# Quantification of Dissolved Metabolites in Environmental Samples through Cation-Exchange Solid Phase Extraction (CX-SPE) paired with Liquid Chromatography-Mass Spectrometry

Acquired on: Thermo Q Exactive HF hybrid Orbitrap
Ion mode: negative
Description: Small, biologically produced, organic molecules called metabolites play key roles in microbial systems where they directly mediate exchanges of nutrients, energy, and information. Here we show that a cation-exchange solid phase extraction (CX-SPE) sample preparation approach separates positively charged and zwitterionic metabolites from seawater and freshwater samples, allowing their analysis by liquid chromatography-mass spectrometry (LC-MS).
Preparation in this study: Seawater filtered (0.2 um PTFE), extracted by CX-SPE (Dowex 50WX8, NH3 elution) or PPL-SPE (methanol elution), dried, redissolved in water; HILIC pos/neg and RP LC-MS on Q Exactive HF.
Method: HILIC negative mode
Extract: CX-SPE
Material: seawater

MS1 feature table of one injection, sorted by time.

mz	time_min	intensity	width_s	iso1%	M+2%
61.027	6.35	5.1e4	9	-	-
174.067	6.35	4.7e4	10	-	-
115.029	6.35	4.4e4	7	-	-
140.046	6.35	4.1e4	26	-	-
187.073	6.35	4.1e4	8	-	-
201.089	6.35	4.0e4	10	-	-
134.894	6.35	4.0e4	5	-	-
168.030	6.37	3.8e4	53	-	-
114.935	6.38	2.6e5	5	-	-
288.910	6.38	4.4e4	36	-	-
140.986	6.40	1.6e5	14	-	-
419.187	6.40	5.0e4	21	-	-
170.101	6.40	4.9e4	103	-	-
227.314	6.40	4.6e4	9	-	-
167.053	6.41	1.2e5	48	-	-
138.019	6.41	8.7e4	87	-	-
114.935	6.46	2.9e5	7	-	-
193.050	6.48	5.9e4	31	-	-
170.082	6.48	5.1e4	61	-	-
167.053	6.49	1.0e5	5	-	-
229.063	6.49	8.2e4	16	-	-
61.027	6.49	5.6e4	14	-	-
183.004	6.51	4.5e4	18	-	-
313.932	6.52	4.2e4	32	-	-
61.036	6.54	5.7e4	24	-	-
178.054	6.56	5.3e4	44	-	-
117.045	6.56	4.5e4	6	-	-
162.030	6.56	3.9e4	9	-	-
123.019	6.56	3.8e4	5	-	-
89.013	6.57	8.7e4	22	-	-
139.998	6.57	4.0e4	9	-	-
119.061	6.60	1.0e5	10	-	-
152.002	6.60	4.1e4	15	-	-
61.002	6.62	2.7e5	8	-	-
108.019	6.62	1.5e5	9	-	-
92.032	6.62	4.7e4	12	-	-
114.935	6.63	3.0e5	7	-	-
109.051	6.63	7.0e4	9	-	-
61.018	6.63	6.1e4	8	-	-
137.940	6.65	1.8e5	128	-	-
156.996	6.65	8.8e4	19	-	-
181.992	6.65	4.1e4	19	-	-
61.017	6.67	2.1e5	8	-	-
451.946	6.67	7.7e4	12	-	-
167.836	6.67	6.6e4	16	-	-
228.070	6.67	4.1e4	40	-	-
304.193	6.68	4.3e4	13	-	-
373.968	6.70	2.1e5	9	-	-
201.001	6.70	2.0e5	12	-	-
136.040	6.70	1.0e5	11	-	-
422.995	6.70	9.7e4	8	-	-
169.834	6.70	7.9e4	15	-	-
304.203	6.70	6.5e4	12	-	-
171.831	6.70	5.5e4	21	-	-
155.988	6.70	4.9e4	13	-	-
134.894	6.70	4.6e4	13	-	-
175.062	6.71	3.1e5	4	-	-
186.078	6.71	3.0e5	4	-	-
173.083	6.71	3.0e5	5	-	-
79.956	6.71	2.8e5	103	-	-
146.072	6.71	2.8e5	4	-	-
162.067	6.71	2.7e5	4	-	-
144.056	6.71	2.7e5	5	-	-
198.078	6.71	2.3e5	5	-	-
172.062	6.71	2.2e5	4	-	-
202.074	6.71	2.0e5	5	-	-
177.078	6.71	1.7e5	4	-	-
216.089	6.71	1.7e5	8	-	-
160.062	6.71	1.7e5	15	-	-
179.057	6.71	1.7e5	6	-	-
149.046	6.71	1.6e5	4	-	-
134.072	6.71	1.6e5	4	-	-
201.078	6.71	1.6e5	5	-	-
225.089	6.71	1.5e5	6	-	-
389.047	6.71	1.4e5	10	-	-
133.040	6.71	1.3e5	7	-	-
261.977	6.71	1.3e5	13	-	-
112.040	6.71	1.0e5	8	-	-
151.062	6.71	9.6e4	8	-	-
110.071	6.71	9.5e4	17	-	-
191.094	6.71	8.0e4	12	-	-
61.027	6.71	8.0e4	12	-	-
176.082	6.71	7.9e4	18	-	-
152.046	6.71	7.5e4	20	-	-
149.083	6.71	7.4e4	15	-	-
243.100	6.71	7.1e4	7	-	-
257.962	6.71	6.1e4	12	-	-
257.240	6.71	4.9e4	64	-	-
125.899	6.71	4.9e4	29	-	-
239.113	6.71	4.8e4	237	-	-
283.986	6.71	4.2e4	8	-	-
118.029	6.73	6.6e4	12	-	-
227.316	6.73	6.0e4	46	-	-
119.034	6.74	1.2e5	32	-	-
421.170	6.74	6.1e4	26	-	-
212.131	6.74	6.1e4	29	-	-
284.981	6.74	5.8e4	21	-	-
114.935	6.78	2.9e5	8	-	-
93.034	6.78	2.4e5	80	-	-
66.009	6.79	3.1e5	10	-	-
